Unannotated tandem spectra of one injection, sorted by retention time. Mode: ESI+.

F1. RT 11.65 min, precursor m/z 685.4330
(117.0934,14)
(148.9838,13)
(158.9642,21)
(193.0848,15)
(206.0909,14)
(226.9472,15)
(231.0908,16)
(242.8463,13)
(294.9384,18)
(307.1262,13)
(331.1418,13)
(374.1620,12)
(483.4225,13)
(483.9996,12)
(552.3270,13)
(561.8304,12)
(617.5328,14)
(685.4312,100)

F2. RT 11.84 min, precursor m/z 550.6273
(121.9384,10)
(142.0713,11)
(158.9698,10)
(217.1041,10)
(226.2548,10)
(227.2515,10)
(240.2640,10)
(244.1651,11)
(252.2698,10)
(254.2820,31)
(258.2850,11)
(260.1284,11)
(264.2666,16)
(282.3173,43)
(374.2319,10)
(403.0776,11)
(520.5798,12)
(550.6268,100)

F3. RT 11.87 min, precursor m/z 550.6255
(99.0503,14)
(123.0978,12)
(144.1066,14)
(198.9992,14)
(226.2607,12)
(254.2878,32)
(257.1457,15)
(267.2684,13)
(282.3153,14)
(293.3127,12)
(301.0984,13)
(323.2103,15)
(345.1559,14)
(357.2325,14)
(383.2453,13)
(403.1692,13)
(464.5117,19)
(550.6276,100)

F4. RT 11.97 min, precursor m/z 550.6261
(82.9488,13)
(95.0905,14)
(102.0678,12)
(130.1674,12)
(139.1482,12)
(167.1342,11)
(254.2856,32)
(272.2827,11)
(276.0414,12)
(282.2351,12)
(282.3137,34)
(310.2342,14)
(313.0168,12)
(364.2464,11)
(413.2650,12)
(464.5191,19)
(520.5917,14)
(550.6238,100)

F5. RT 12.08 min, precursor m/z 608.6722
(78.8698,14)
(91.0605,16)
(184.8859,13)
(195.0106,18)
(199.0115,17)
(282.3166,100)
(283.3213,11)
(284.3217,12)
(293.2904,12)
(325.2080,11)
(339.1972,14)
(411.0889,11)
(415.1251,13)
(447.3087,12)
(520.5884,15)
(561.4743,13)
(573.5373,11)
(604.8154,12)

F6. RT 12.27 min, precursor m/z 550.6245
(95.0536,14)
(124.0520,11)
(173.1361,11)
(184.9006,11)
(242.2840,11)
(249.1812,15)
(249.2314,11)
(254.2802,36)
(264.1117,12)
(267.1149,11)
(275.1205,12)
(282.2800,13)
(282.3141,42)
(293.0190,11)
(464.5126,14)
(520.5828,14)
(521.5851,11)
(550.6255,100)

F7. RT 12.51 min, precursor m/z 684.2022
(149.0510,25)
(167.0566,32)
(223.0636,32)
(225.0439,38)
(239.0986,37)
(281.0497,28)
(299.0558,23)
(341.0180,23)
(355.0718,100)
(356.0721,23)
(359.0263,98)
(361.0246,30)
(400.9827,29)
(419.0003,26)
(429.0888,40)
(430.0872,69)
(431.0859,24)
(664.4617,37)

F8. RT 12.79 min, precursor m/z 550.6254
(121.1076,14)
(132.9902,15)
(148.9763,16)
(176.9707,14)
(185.0656,17)
(205.0818,14)
(226.2781,16)
(249.2567,14)
(254.2841,14)
(282.3117,36)
(297.3120,14)
(322.2025,14)
(334.1939,14)
(339.3118,14)
(384.1711,13)
(421.2233,13)
(464.5685,18)
(550.6215,100)

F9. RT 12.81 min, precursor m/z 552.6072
(171.1650,18)
(172.1155,16)
(184.8849,18)
(213.2145,17)
(239.0699,17)
(254.2868,34)
(268.3289,16)
(277.2125,17)
(282.3136,30)
(283.3154,33)
(300.2908,22)
(314.3097,16)
(324.2297,18)
(385.2873,20)
(464.5191,35)
(465.5197,23)
(520.5704,16)
(550.6291,100)

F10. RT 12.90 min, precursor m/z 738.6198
(49.9405,12)
(80.9538,12)
(85.1084,13)
(95.0891,10)
(109.1017,11)
(115.0821,12)
(134.9973,11)
(137.0607,12)
(137.1363,11)
(163.0640,13)
(177.0140,10)
(184.0770,25)
(206.1218,12)
(262.1834,15)
(276.1916,10)
(378.9818,11)
(446.9421,11)
(738.6200,100)

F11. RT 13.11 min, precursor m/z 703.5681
(156.1226,7)
(182.1002,9)
(184.0743,100)
(185.0778,16)
(192.1245,8)
(199.0687,8)
(216.9453,8)
(226.9557,8)
(231.1358,8)
(235.2123,7)
(265.1886,7)
(289.1292,7)
(327.1991,9)
(367.9927,9)
(371.2181,8)
(481.2870,7)
(569.3130,7)
(657.5666,7)

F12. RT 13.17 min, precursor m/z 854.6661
(140.0713,13)
(146.9816,25)
(199.0999,15)
(226.9545,15)
(256.9668,15)
(283.1812,14)
(308.9717,14)
(311.9278,18)
(365.2642,14)
(378.9915,13)
(445.8521,14)
(451.1648,16)
(475.2796,14)
(498.8983,14)
(516.7892,13)
(516.9520,14)
(723.5003,14)
(854.6730,100)

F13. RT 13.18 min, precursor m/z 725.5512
(80.9693,13)
(133.0908,11)
(184.0811,11)
(217.0622,12)
(226.9509,26)
(244.0926,13)
(252.8847,12)
(303.0112,13)
(422.0430,13)
(445.2887,12)
(520.5123,14)
(542.4836,49)
(543.4918,28)
(657.2155,14)
(666.4813,100)
(667.4814,47)
(668.4724,12)
(725.5504,26)

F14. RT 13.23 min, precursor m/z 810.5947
(127.1465,9)
(146.9854,27)
(147.0131,9)
(184.0749,100)
(185.0774,16)
(207.9972,27)
(216.9242,12)
(226.9492,14)
(276.1575,9)
(440.2334,9)
(469.9217,10)
(627.5274,17)
(628.5390,19)
(667.5920,9)
(749.5064,13)
(750.5080,10)
(751.5286,17)
(810.5983,34)

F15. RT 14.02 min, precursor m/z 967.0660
(239.7461,17)
(265.1792,11)
(408.1370,11)
(555.7029,10)
(605.3441,12)
(687.6836,14)
(692.9743,15)
(700.3564,15)
(724.9143,15)
(759.5448,13)
(781.2554,13)
(824.1328,13)
(852.7676,10)
(893.6660,10)
(922.0139,100)
(922.1398,10)
(923.0170,26)
(923.1429,10)

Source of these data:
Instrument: maXis
Preparation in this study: Frozen duodenum extracted with methanol-water (7:3); reverse-phase C18 LC-MS on a Bruker maXis impact HD, electrospray positive mode.
Sample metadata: method: C18 reverse phase, ESI positive, maXis impact HD; run type: pooled QC
Data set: GF vs. SPF Mouse Duodenum
Tags: duodenum, bile acid, mice
